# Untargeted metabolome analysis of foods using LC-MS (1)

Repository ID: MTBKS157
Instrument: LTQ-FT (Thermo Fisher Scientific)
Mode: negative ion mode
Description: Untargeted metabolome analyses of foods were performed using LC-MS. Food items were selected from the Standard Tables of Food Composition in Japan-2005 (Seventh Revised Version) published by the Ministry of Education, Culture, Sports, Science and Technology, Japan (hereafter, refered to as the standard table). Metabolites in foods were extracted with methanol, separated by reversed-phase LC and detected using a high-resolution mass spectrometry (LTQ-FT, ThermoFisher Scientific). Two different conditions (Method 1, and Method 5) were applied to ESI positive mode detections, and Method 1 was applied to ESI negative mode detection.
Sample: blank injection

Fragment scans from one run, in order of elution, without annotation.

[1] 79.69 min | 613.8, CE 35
strong (>30%): 367.2 497.3 517.1 568.4 569.3 582.1 595.1
medium (5-30%): 213.3 362.1 395.9 441.2 443.1 478.1 491.1 515.2 523.9 526.3 549.0 555.8 567.6 596.1 609.9

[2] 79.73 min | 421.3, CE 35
strong (>30%): 325.1 357.5 374.8 403.3
medium (5-30%): 293.2 304.9 321.1 322.4 323.8 329.5 333.5 339.4 341.4 353.3 354.7 362.0 377.1 385.2 411.9
weak (<5%): 201.3 319.1 378.3

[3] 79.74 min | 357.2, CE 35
strong (>30%): 341.3
medium (5-30%): 343.2
weak (<5%): 146.8 215.0 231.3 263.5 271.2 287.2 325.5

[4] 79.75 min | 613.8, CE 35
strong (>30%): 347.5 441.9 456.9 459.0 595.2 596.0
medium (5-30%): 375.4 385.4 395.4 417.2 441.0 485.3 513.4 517.4 518.4 520.1 528.4 545.0 567.0 569.3 571.6 577.3

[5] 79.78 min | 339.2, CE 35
strong (>30%): 321.3
medium (5-30%): 183.0 184.1 295.3 323.3
weak (<5%): 170.1 197.0 225.0 226.2 226.9 239.2 271.3 275.2 279.0 281.3 304.2 310.9 339.4

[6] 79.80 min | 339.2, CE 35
strong (>30%): 321.3
medium (5-30%): 183.1 295.3 323.3
weak (<5%): 170.1 173.1 184.0 197.0 198.0 221.1 225.3 239.1 244.0 245.3 267.7 271.3 275.3 276.6 293.5 303.1 311.4 322.3

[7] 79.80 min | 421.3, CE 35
strong (>30%): 325.3 357.4 375.0 403.3
medium (5-30%): 186.9 269.1 284.3 293.2 309.3 319.3 339.3 341.2 349.7 353.0 360.2 375.7 377.5 378.2 385.1 386.4 421.3
weak (<5%): 343.5

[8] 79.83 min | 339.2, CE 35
strong (>30%): 321.3
medium (5-30%): 183.1 323.3
weak (<5%): 184.1 197.1 198.1 217.1 226.4 239.2 243.9 254.9 271.2 275.0 277.5 293.3 295.2 296.2 303.3 311.5 339.2

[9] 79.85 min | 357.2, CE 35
strong (>30%): 341.2
medium (5-30%): 343.3
weak (<5%): 297.1 301.2 315.1 331.3 342.4

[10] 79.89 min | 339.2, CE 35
strong (>30%): 183.1 321.3
medium (5-30%): 197.1 295.1 323.3 339.3
weak (<5%): 184.0 184.9 198.1 225.0 245.5 253.2 275.3 276.9 297.2 303.3 310.3 311.3 322.3

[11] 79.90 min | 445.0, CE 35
strong (>30%): 381.0
medium (5-30%): 399.5 427.4
weak (<5%): 172.0 199.0 233.2 244.2 261.5 330.1 336.4 356.3 357.4 382.6 383.3 388.7 398.7 401.3 408.3 409.3 413.3 415.9 417.7

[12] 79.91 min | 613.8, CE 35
strong (>30%): 398.3 443.0 517.5 537.6 567.3 569.2 575.1 584.5 594.8 596.1 605.2
medium (5-30%): 270.9 358.3 502.4 539.4 545.4 568.2 576.7 577.9 597.4 599.4 612.0

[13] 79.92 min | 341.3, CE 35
strong (>30%): 325.3
medium (5-30%): 193.0 269.0 283.1 327.2
weak (<5%): 173.0 199.4 207.4 228.9 263.4 273.1 279.2 281.2 286.1 297.1 298.9 300.0 307.3 310.6 313.1 323.2 326.2

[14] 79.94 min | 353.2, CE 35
strong (>30%): 335.2
medium (5-30%): 259.2 307.4 309.2 337.2
weak (<5%): 141.0 171.1 182.9 184.0 197.1 217.3 225.1 268.2 281.0 285.2 299.9 311.3 317.4 319.1 325.2 332.9 353.1

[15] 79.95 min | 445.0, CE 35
strong (>30%): 381.1
medium (5-30%): 401.4
weak (<5%): 167.0 189.0 254.4 259.2 299.0 325.3 339.5 353.4 384.9 387.8 389.2 399.0 400.6 406.3 408.3 418.3 426.2 427.2 442.9

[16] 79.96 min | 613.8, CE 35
strong (>30%): 343.1 405.5 452.4 513.6 537.5 567.2 568.1 595.3 596.5
medium (5-30%): 203.1 244.9 331.0 429.3 434.4 532.5 538.2 541.5 542.8 550.1 555.1 584.0 595.9

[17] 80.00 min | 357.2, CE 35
strong (>30%): 339.3
medium (5-30%): 323.4 341.3
weak (<5%): 171.2 201.1 213.0 215.2 229.3 231.1 255.2 257.2 269.4 285.4 295.2 297.3 299.2 311.2 312.4 313.3 315.3 321.4 325.5

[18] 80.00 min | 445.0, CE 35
strong (>30%): 381.0
medium (5-30%): 427.4
weak (<5%): 159.0 235.7 255.2 259.4 272.4 296.8 335.4 355.3 357.3 377.2 389.5 398.2 399.1 400.5 410.6 417.3 426.2

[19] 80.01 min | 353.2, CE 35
strong (>30%): 335.3
medium (5-30%): 259.3 336.3 337.3
weak (<5%): 128.9 145.0 165.2 182.9 213.0 219.6 225.2 241.2 257.1 285.4 293.4 298.0 305.3 307.1 309.2 317.3 321.4 334.3

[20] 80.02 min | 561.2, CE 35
strong (>30%): 343.1 395.4 465.2 469.1 475.6 493.3 506.3 514.2 515.5 525.1 542.5 543.5
medium (5-30%): 213.1 259.8 262.1 375.7 414.2 501.1 507.4 524.2 536.1 561.4

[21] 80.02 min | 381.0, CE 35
strong (>30%): 305.1 338.2 363.1 364.1 381.2
medium (5-30%): 128.0 169.0 173.0 194.7 196.8 199.1 215.0 287.3 295.2 313.6 320.5 322.0 335.3 337.5 339.2 346.5 365.5

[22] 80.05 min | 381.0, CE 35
strong (>30%): 169.0 231.0 335.2 337.1 363.2
medium (5-30%): 119.0 187.0 264.4 267.3 287.3 302.2 308.2 312.2 331.1 339.3 341.3 344.9 350.1 362.4 363.9 365.5 381.4

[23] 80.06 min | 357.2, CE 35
strong (>30%): 339.3
medium (5-30%): 313.2 323.3 341.3
weak (<5%): 171.1 187.1 199.1 215.2 229.2 231.2 245.2 255.2 257.3 259.3 263.3 273.2 285.3 299.4 301.4 311.0 315.3 340.2

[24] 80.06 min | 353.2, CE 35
strong (>30%): 335.3
medium (5-30%): 259.3 307.1 309.3 337.2
weak (<5%): 115.1 144.9 181.5 183.1 207.9 226.3 237.3 263.0 265.5 267.5 281.5 292.3 299.3 315.7 326.1 336.3 353.4

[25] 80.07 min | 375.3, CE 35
strong (>30%): 343.4 357.3
medium (5-30%): 205.1 214.8 247.3 306.7 315.2 329.2 339.5 358.0 359.3 360.0
weak (<5%): 109.0 148.0 159.0 279.6 285.0 304.9 325.5 331.3 340.2 344.9

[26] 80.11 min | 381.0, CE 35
strong (>30%): 118.9 169.0 231.1 335.2 337.1 363.0 364.1
medium (5-30%): 202.8 211.1 213.0 213.8 287.6 312.1 313.5 321.1 325.4 331.2 334.1 336.5 342.7 345.2 351.3

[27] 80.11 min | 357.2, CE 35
strong (>30%): 339.3
medium (5-30%): 323.4 341.3
weak (<5%): 185.2 199.0 215.1 229.2 241.1 243.2 257.4 263.4 271.3 273.1 283.4 285.3 299.1 301.2 311.3 313.3 315.5 321.5 337.5

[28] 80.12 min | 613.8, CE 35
strong (>30%): 283.4 303.9 318.2 344.8 382.0 431.8 468.1 486.3 498.9 513.4 518.1 534.4 537.0 545.1 546.0 550.0 553.4 567.2 575.5 577.3 594.9 613.9

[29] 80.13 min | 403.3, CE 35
strong (>30%): 385.3
medium (5-30%): 225.2 305.3 309.4 315.3 325.3 339.4 357.2 359.1 374.9 386.3 388.2
weak (<5%): 147.1 250.8 293.4 313.0 343.2 347.0 360.0 365.1 366.8 387.2

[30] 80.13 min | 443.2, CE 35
strong (>30%): 345.2 355.3 387.4 397.3 399.2 425.3
medium (5-30%): 147.0 183.3 277.5 283.2 295.3 313.2 327.4 335.2 337.4 341.5 375.3 385.3 388.4 400.8 407.2 408.1
